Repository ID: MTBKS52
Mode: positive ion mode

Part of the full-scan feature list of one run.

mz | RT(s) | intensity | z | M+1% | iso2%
145.931 | 299 | 1.7e1 | - | - | -
700.192 | 299 | 1.5e1 | - | - | -
117.936 | 300 | 1.1e1 | - | - | -
189.095 | 301 | 1.3e1 | - | - | -
154.996 | 301 | 1.1e1 | - | - | -
594.274 | 301 | 3.6e1 | - | - | -
112.958 | 301 | 1.2e1 | - | - | -
145.935 | 302 | 1.7e1 | - | - | -
493.131 | 302 | 1.8e1 | - | - | -
111.988 | 302 | 1.5e1 | - | - | -
569.315 | 303 | 2.8e1 | - | - | -
115.965 | 303 | 1.8e1 | - | - | -
236.943 | 303 | 1.3e1 | - | - | -
141.964 | 303 | 3.8e1 | - | - | -
609.193 | 304 | 3.1e1 | - | - | -
655.184 | 304 | 1.8e1 | - | - | -
102.014 | 304 | 1.5e1 | - | - | -
347.079 | 305 | 3.6e1 | - | - | -
128.953 | 306 | 4.9e1 | - | - | -
177.057 | 307 | 1.9e1 | - | - | -
114.974 | 307 | 1.1e1 | - | - | -
569.194 | 308 | 3.8e1 | - | - | -
787.213 | 309 | 3.1e1 | - | - | -
158.006 | 309 | 3.1e1 | - | - | -
141.961 | 309 | 2.2e1 | - | - | -
117.938 | 309 | 1.0e1 | - | - | -
594.273 | 310 | 1.9e1 | - | - | -
100.508 | 310 | 1.1e1 | - | - | -
158.009 | 311 | 2.6e1 | - | - | -
799.176 | 311 | 2.9e1 | - | - | -
111.984 | 311 | 1.8e1 | - | - | -
433.116 | 312 | 1.4e1 | - | - | -
128.956 | 313 | 4.7e1 | - | - | -
114.972 | 313 | 1.2e1 | - | - | -
115.968 | 314 | 1.2e1 | - | - | -
209.156 | 314 | 2.6e1 | - | - | -
105.035 | 315 | 2.2e1 | - | - | -
143.960 | 315 | 9.6e0 | - | - | -
141.962 | 316 | 3.3e1 | - | - | -
891.173 | 316 | 2.4e1 | - | - | -
875.180 | 316 | 1.1e1 | - | - | -
829.195 | 317 | 4.8e1 | - | - | -
636.044 | 317 | 1.0e1 | - | - | -
522.251 | 317 | 2.7e1 | - | - | -
401.156 | 317 | 1.7e1 | - | - | -
111.984 | 317 | 1.6e1 | - | - | -
469.046 | 317 | 1.3e1 | - | - | -
354.092 | 318 | 3.2e1 | - | - | -
1532.289 | 318 | 1.3e1 | - | - | -
112.959 | 318 | 1.3e1 | - | - | -
111.520 | 318 | 9.0e0 | - | - | -
1531.307 | 318 | 1.8e1 | - | - | -
713.239 | 318 | 1.1e1 | - | - | -
169.981 | 319 | 1.5e1 | - | - | -
830.191 | 319 | 3.0e1 | - | - | -
171.996 | 319 | 1.2e1 | - | - | -
507.118 | 320 | 2.9e1 | 1 | 41 | -
520.230 | 320 | 1.8e1 | - | - | -
191.145 | 321 | 4.0e1 | - | - | -
186.960 | 322 | 4.2e1 | - | - | -
133.105 | 322 | 2.7e1 | - | - | -
112.955 | 322 | 1.0e1 | - | - | -
117.940 | 322 | 9.8e0 | - | - | -
112.960 | 323 | 1.1e1 | - | - | -
111.982 | 325 | 1.5e1 | - | - | -
110.020 | 326 | 1.5e1 | - | - | -
112.017 | 327 | 2.6e1 | - | - | -
156.972 | 327 | 8.4e0 | - | - | -
130.013 | 327 | 1.8e1 | - | - | -
491.122 | 328 | 2.4e1 | - | - | -
641.182 | 328 | 1.2e1 | - | - | -
111.522 | 328 | 9.1e0 | - | - | -
659.203 | 328 | 4.7e1 | - | - | -
100.509 | 328 | 1.2e1 | - | - | -
169.981 | 330 | 1.7e1 | - | - | -
114.974 | 330 | 1.4e1 | - | - | -
744.216 | 330 | 4.6e1 | - | - | -
110.016 | 331 | 1.7e1 | - | - | -
331.082 | 331 | 3.5e1 | - | - | -
515.151 | 332 | 4.3e1 | - | - | -
754.262 | 333 | 2.8e1 | - | - | -
802.237 | 333 | 1.5e1 | - | - | -
771.210 | 333 | 1.3e1 | - | - | -
139.983 | 333 | 8.9e0 | - | - | -
171.997 | 334 | 1.1e1 | - | - | -
186.961 | 334 | 3.8e1 | - | - | -
801.224 | 334 | 3.1e1 | - | - | -
715.205 | 335 | 1.1e1 | - | - | -
317.256 | 335 | 1.7e1 | - | - | -
145.933 | 337 | 1.7e1 | - | - | -
493.129 | 338 | 2.5e1 | - | - | -
468.232 | 338 | 1.0e1 | - | - | -
130.013 | 338 | 1.2e1 | - | - | -
139.988 | 338 | 1.1e1 | - | - | -
102.018 | 338 | 1.1e1 | - | - | -
158.004 | 340 | 2.9e1 | - | - | -
169.982 | 340 | 1.6e1 | - | - | -
169.977 | 341 | 1.4e1 | - | - | -
100.508 | 341 | 1.4e1 | - | - | -
117.936 | 341 | 1.2e1 | - | - | -
115.967 | 342 | 2.0e1 | - | - | -
567.176 | 342 | 4.2e1 | - | - | -
659.169 | 342 | 3.5e1 | - | - | -
145.956 | 342 | 9.3e0 | - | - | -
182.978 | 343 | 1.5e1 | - | - | -
711.193 | 344 | 1.0e1 | - | - | -
771.218 | 345 | 3.7e1 | 1 | 46 | -
110.020 | 345 | 1.8e1 | - | - | -
171.994 | 345 | 1.0e1 | - | - | -
154.994 | 346 | 1.4e1 | - | - | -
213.155 | 347 | 2.7e1 | - | - | -
156.974 | 348 | 9.1e0 | - | - | -
258.888 | 348 | 8.8e0 | - | - | -
331.083 | 348 | 1.7e1 | - | - | -
145.932 | 349 | 1.0e1 | - | - | -
111.522 | 349 | 1.0e1 | - | - | -
100.511 | 350 | 1.2e1 | - | - | -
111.989 | 350 | 2.2e1 | - | - | -
227.028 | 352 | 1.7e1 | - | - | -
112.956 | 352 | 1.2e1 | - | - | -
156.970 | 352 | 1.2e1 | - | - | -
114.972 | 353 | 1.0e1 | - | - | -
139.043 | 354 | 3.8e1 | - | - | -
237.959 | 354 | 3.6e1 | - | - | -
141.960 | 355 | 2.4e1 | - | - | -
1309.980 | 355 | 9.1e0 | - | - | -
112.959 | 356 | 1.2e1 | - | - | -
114.970 | 356 | 1.0e1 | - | - | -
130.010 | 357 | 1.5e1 | - | - | -
111.986 | 358 | 2.7e1 | - | - | -
1023.591 | 359 | 1.4e1 | - | - | -
688.195 | 359 | 1.3e1 | - | - | -
112.018 | 360 | 2.8e1 | - | - | -
687.196 | 360 | 1.1e1 | - | - | -
186.960 | 360 | 4.9e1 | - | - | -
115.968 | 361 | 1.7e1 | - | - | -
114.973 | 361 | 1.3e1 | - | - | -
353.094 | 361 | 1.0e1 | - | - | -
158.006 | 362 | 3.0e1 | - | - | -
1469.307 | 362 | 1.2e1 | - | - | -
1123.505 | 362 | 9.1e0 | - | - | -
469.110 | 362 | 2.0e1 | - | - | -
171.996 | 363 | 1.3e1 | - | - | -
775.213 | 364 | 2.6e1 | - | - | -
102.015 | 364 | 1.5e1 | - | - | -
241.886 | 365 | 9.1e0 | - | - | -
659.204 | 365 | 3.0e1 | - | - | -
111.522 | 366 | 1.1e1 | - | - | -
690.210 | 366 | 1.3e1 | - | - | -
761.216 | 367 | 9.3e0 | - | - | -
141.962 | 368 | 3.6e1 | - | - | -
117.942 | 368 | 1.2e1 | - | - | -
159.972 | 370 | 1.2e1 | - | - | -
139.987 | 371 | 1.1e1 | - | - | -
112.962 | 372 | 1.8e1 | - | - | -
158.007 | 373 | 2.6e1 | - | - | -
143.047 | 373 | 9.1e0 | - | - | -
112.019 | 374 | 3.1e1 | - | - | -
130.010 | 374 | 1.5e1 | - | - | -
169.979 | 375 | 1.7e1 | - | - | -
342.316 | 375 | 1.5e1 | - | - | -
114.973 | 375 | 1.0e1 | - | - | -
102.017 | 375 | 9.1e0 | - | - | -
156.967 | 375 | 1.3e1 | - | - | -
241.894 | 376 | 1.1e1 | - | - | -
331.080 | 376 | 9.1e0 | - | - | -
111.986 | 377 | 1.8e1 | - | - | -
112.956 | 377 | 1.2e1 | - | - | -
430.132 | 378 | 3.4e1 | - | - | -
184.979 | 378 | 8.8e0 | - | - | -
158.005 | 378 | 2.7e1 | - | - | -
179.143 | 378 | 1.0e1 | - | - | -
161.138 | 379 | 1.3e1 | - | - | -
399.200 | 379 | 1.1e1 | - | - | -
159.970 | 380 | 1.6e1 | - | - | -
301.254 | 380 | 2.2e1 | 1 | 27 | -
100.509 | 380 | 1.3e1 | - | - | -
159.965 | 380 | 1.3e1 | - | - | -
111.520 | 381 | 1.1e1 | - | - | -
714.280 | 381 | 1.6e1 | - | - | -
670.189 | 381 | 8.7e0 | - | - | -
457.111 | 382 | 2.1e1 | - | - | -
145.935 | 382 | 1.6e1 | - | - | -
258.885 | 382 | 1.1e1 | - | - | -
478.148 | 383 | 1.6e1 | - | - | -
141.964 | 384 | 3.6e1 | - | - | -
801.223 | 384 | 2.2e1 | - | - | -
874.175 | 384 | 1.3e1 | - | - | -
102.014 | 385 | 1.3e1 | - | - | -
241.890 | 385 | 1.1e1 | - | - | -
796.273 | 385 | 5.2e1 | 1 | 41 | 12
111.983 | 385 | 2.4e1 | - | - | -
154.993 | 385 | 1.7e1 | - | - | -
281.234 | 385 | 1.6e1 | - | - | -
873.192 | 386 | 2.3e1 | - | - | -
600.318 | 386 | 9.3e0 | - | - | -
140.993 | 386 | 8.6e0 | - | - | -
195.140 | 387 | 1.2e1 | - | - | -
141.961 | 388 | 3.7e1 | - | - | -
100.511 | 388 | 1.2e1 | - | - | -
143.961 | 388 | 1.2e1 | - | - | -
112.017 | 389 | 3.5e1 | - | - | -
102.017 | 389 | 1.2e1 | - | - | -
729.200 | 389 | 1.9e1 | - | - | -
112.019 | 390 | 3.7e1 | - | - | -
154.998 | 390 | 1.3e1 | - | - | -
139.992 | 391 | 1.5e1 | - | - | -
117.935 | 391 | 9.1e0 | - | - | -
111.519 | 391 | 9.1e0 | - | - | -
199.993 | 392 | 1.3e1 | - | - | -
102.015 | 392 | 1.3e1 | - | - | -
156.974 | 393 | 2.0e1 | - | - | -
303.889 | 393 | 9.1e0 | - | - | -
114.972 | 394 | 1.5e1 | - | - | -
169.984 | 395 | 1.9e1 | - | - | -
186.961 | 396 | 4.9e1 | 1 | 17 | -
111.985 | 398 | 2.5e1 | - | - | -
800.289 | 399 | 1.5e1 | - | - | -
140.994 | 399 | 8.5e0 | - | - | -
111.521 | 400 | 1.5e1 | - | - | -
143.965 | 400 | 8.7e0 | - | - | -
145.934 | 401 | 1.7e1 | - | - | -
111.987 | 401 | 1.6e1 | - | - | -
115.967 | 402 | 2.1e1 | - | - | -
184.988 | 402 | 1.7e1 | - | - | -
100.511 | 403 | 1.3e1 | - | - | -
156.972 | 403 | 1.5e1 | - | - | -
241.893 | 404 | 9.1e0 | - | - | -
143.962 | 404 | 9.1e0 | - | - | -
171.997 | 405 | 1.5e1 | - | - | -
112.960 | 405 | 1.3e1 | - | - | -
145.933 | 405 | 1.3e1 | - | - | -
141.963 | 406 | 4.0e1 | - | - | -
154.995 | 406 | 1.3e1 | - | - | -
102.015 | 407 | 1.2e1 | - | - | -
241.887 | 408 | 1.0e1 | - | - | -
184.991 | 409 | 1.1e1 | - | - | -
114.971 | 410 | 1.1e1 | - | - | -
117.939 | 410 | 9.1e0 | - | - | -
115.966 | 411 | 1.9e1 | - | - | -
141.958 | 411 | 2.9e1 | - | - | -
169.983 | 411 | 2.0e1 | - | - | -
186.960 | 412 | 5.1e1 | - | - | -
126.962 | 413 | 1.1e1 | - | - | -
111.524 | 414 | 9.1e0 | - | - | -
158.005 | 415 | 2.9e1 | - | - | -
143.041 | 415 | 9.1e0 | - | - | -
154.994 | 417 | 1.6e1 | - | - | -
139.989 | 417 | 1.3e1 | - | - | -
114.968 | 417 | 1.1e1 | - | - | -
130.011 | 418 | 1.9e1 | - | - | -
156.974 | 418 | 1.7e1 | - | - | -
600.316 | 418 | 1.5e1 | - | - | -
171.998 | 420 | 1.6e1 | - | - | -
184.982 | 421 | 1.2e1 | - | - | -
113.015 | 421 | 1.0e1 | - | - | -
102.018 | 421 | 1.4e1 | - | - | -
599.308 | 422 | 4.1e1 | - | - | -
112.015 | 422 | 3.4e1 | - | - | -
498.145 | 422 | 1.4e1 | - | - | -
169.978 | 423 | 1.3e1 | - | - | -
601.332 | 423 | 1.2e1 | - | - | -
430.002 | 423 | 1.0e1 | - | - | -
158.005 | 423 | 2.6e1 | - | - | -
497.148 | 424 | 3.2e1 | - | - | -
241.895 | 424 | 1.5e1 | - | - | -
112.961 | 425 | 2.0e1 | - | - | -
145.932 | 425 | 1.6e1 | - | - | -
307.088 | 428 | 2.4e1 | - | - | -
111.989 | 429 | 1.9e1 | - | - | -
149.137 | 429 | 3.1e1 | - | - | -
383.154 | 430 | 5.0e1 | - | - | -
213.152 | 430 | 1.0e1 | - | - | -
385.153 | 430 | 3.1e1 | - | - | -
374.293 | 430 | 2.5e1 | - | - | -
387.148 | 430 | 1.6e1 | - | - | -
133.103 | 431 | 9.1e0 | - | - | -
143.041 | 431 | 9.1e0 | - | - | -
266.066 | 431 | 5.1e1 | - | - | -
360.281 | 431 | 3.8e1 | - | - | -
713.375 | 431 | 2.0e1 | - | - | -
159.116 | 431 | 1.5e1 | - | - | -
235.173 | 431 | 1.2e1 | - | - | -
362.145 | 431 | 1.1e1 | - | - | -
235.179 | 432 | 1.8e1 | - | - | -
177.132 | 432 | 1.8e1 | - | - | -
139.993 | 432 | 1.7e1 | - | - | -
375.295 | 432 | 1.0e1 | - | - | -
156.974 | 432 | 1.2e1 | - | - | -
145.932 | 433 | 1.2e1 | - | - | -
159.971 | 433 | 1.4e1 | - | - | -
498.154 | 433 | 1.3e1 | - | - | -
557.165 | 434 | 1.3e1 | - | - | -
130.016 | 434 | 9.6e0 | - | - | -
154.991 | 436 | 1.7e1 | - | - | -
661.299 | 436 | 1.0e1 | - | - | -
111.985 | 437 | 2.2e1 | - | - | -
102.012 | 438 | 1.3e1 | - | - | -
171.998 | 439 | 1.9e1 | - | - | -
159.971 | 439 | 1.5e1 | - | - | -
331.083 | 439 | 1.6e1 | - | - | -
114.970 | 439 | 1.1e1 | - | - | -
659.132 | 439 | 1.1e1 | - | - | -
145.933 | 440 | 1.1e1 | - | - | -
111.522 | 440 | 9.9e0 | - | - | -
149.956 | 441 | 9.1e0 | - | - | -
130.014 | 441 | 1.6e1 | - | - | -
182.984 | 442 | 1.9e1 | - | - | -
141.962 | 443 | 4.2e1 | - | - | -
102.018 | 444 | 1.6e1 | - | - | -
145.933 | 444 | 1.6e1 | - | - | -
139.989 | 445 | 1.6e1 | - | - | -
111.986 | 445 | 2.8e1 | - | - | -
156.969 | 445 | 1.2e1 | - | - | -
141.964 | 446 | 4.1e1 | 1 | 16 | -
112.018 | 448 | 3.9e1 | - | - | -
117.940 | 448 | 1.2e1 | - | - | -
112.520 | 448 | 9.1e0 | - | - | -
130.011 | 449 | 1.8e1 | - | - | -
110.020 | 450 | 2.6e1 | - | - | -
114.972 | 450 | 1.0e1 | - | - | -
158.006 | 451 | 3.1e1 | - | - | -
143.966 | 451 | 1.5e1 | - | - | -
112.962 | 452 | 1.9e1 | - | - | -
145.936 | 452 | 1.6e1 | - | - | -
111.984 | 452 | 2.4e1 | - | - | -
147.122 | 453 | 2.7e1 | - | - | -
158.010 | 453 | 2.0e1 | - | - | -
167.143 | 453 | 9.9e0 | - | - | -
165.133 | 454 | 2.8e1 | - | - | -
323.093 | 454 | 1.7e1 | - | - | -
241.888 | 456 | 1.0e1 | - | - | -
307.090 | 456 | 5.2e1 | 1 | 29 | -
367.155 | 456 | 1.8e1 | - | - | -
159.124 | 456 | 1.6e1 | - | - | -
156.971 | 457 | 1.6e1 | - | - | -
184.993 | 457 | 1.2e1 | - | - | -
278.229 | 457 | 2.1e1 | - | - | -
196.141 | 457 | 1.2e1 | - | - | -
366.151 | 458 | 5.0e1 | - | - | -
115.967 | 458 | 2.4e1 | - | - | -
717.412 | 458 | 2.4e1 | - | - | -
159.116 | 458 | 1.9e1 | - | - | -
348.280 | 458 | 1.0e1 | - | - | -
387.171 | 458 | 3.9e1 | - | - | -
177.129 | 458 | 2.6e1 | - | - | -
354.244 | 458 | 1.9e1 | - | - | -
712.400 | 458 | 8.6e0 | - | - | -
149.137 | 459 | 3.3e1 | - | - | -
158.009 | 459 | 2.1e1 | - | - | -
301.255 | 459 | 1.2e1 | - | - | -
135.120 | 459 | 2.2e1 | - | - | -
171.995 | 459 | 1.1e1 | - | - | -
117.965 | 460 | 1.0e1 | - | - | -
133.104 | 460 | 2.0e1 | - | - | -
105.068 | 460 | 9.1e0 | - | - | -
145.930 | 461 | 1.2e1 | - | - | -
310.105 | 461 | 1.2e1 | - | - | -
309.099 | 461 | 1.0e1 | - | - | -
268.082 | 462 | 2.0e1 | - | - | -
137.137 | 462 | 1.9e1 | - | - | -
154.995 | 462 | 1.8e1 | - | - | -
139.996 | 462 | 1.5e1 | - | - | -
487.237 | 462 | 9.1e0 | - | - | -
485.252 | 463 | 2.1e1 | - | - | -
453.275 | 464 | 1.7e1 | - | - | -
105.073 | 464 | 1.5e1 | - | - | -
273.086 | 464 | 1.9e1 | - | - | -
237.153 | 464 | 1.7e1 | - | - | -
114.970 | 465 | 9.8e0 | - | - | -
158.005 | 465 | 2.7e1 | - | - | -
130.010 | 466 | 1.6e1 | - | - | -
171.998 | 467 | 1.3e1 | - | - | -
112.957 | 467 | 1.6e1 | - | - | -
102.010 | 467 | 9.1e0 | - | - | -
158.009 | 468 | 2.5e1 | - | - | -
115.968 | 469 | 2.2e1 | - | - | -
145.934 | 469 | 2.1e1 | - | - | -
154.990 | 470 | 1.9e1 | - | - | -
117.959 | 470 | 1.1e1 | - | - | -
258.894 | 470 | 1.1e1 | - | - | -
184.990 | 471 | 1.3e1 | - | - | -
112.518 | 471 | 1.0e1 | - | - | -
130.012 | 471 | 1.7e1 | - | - | -
156.971 | 472 | 1.4e1 | - | - | -
154.998 | 472 | 1.3e1 | - | - | -
241.886 | 473 | 1.7e1 | - | - | -
141.962 | 474 | 4.8e1 | - | - | -
283.250 | 474 | 1.5e1 | - | - | -
641.255 | 474 | 1.0e1 | - | - | -
117.936 | 474 | 9.1e0 | - | - | -
139.991 | 474 | 1.8e1 | - | - | -
111.521 | 474 | 1.4e1 | - | - | -
159.974 | 475 | 1.2e1 | - | - | -
182.981 | 476 | 2.0e1 | - | - | -
169.984 | 477 | 1.6e1 | - | - | -
102.015 | 477 | 1.6e1 | - | - | -
639.246 | 478 | 3.9e1 | - | - | -
145.942 | 478 | 2.3e1 | - | - | -
680.275 | 478 | 2.0e1 | - | - | -
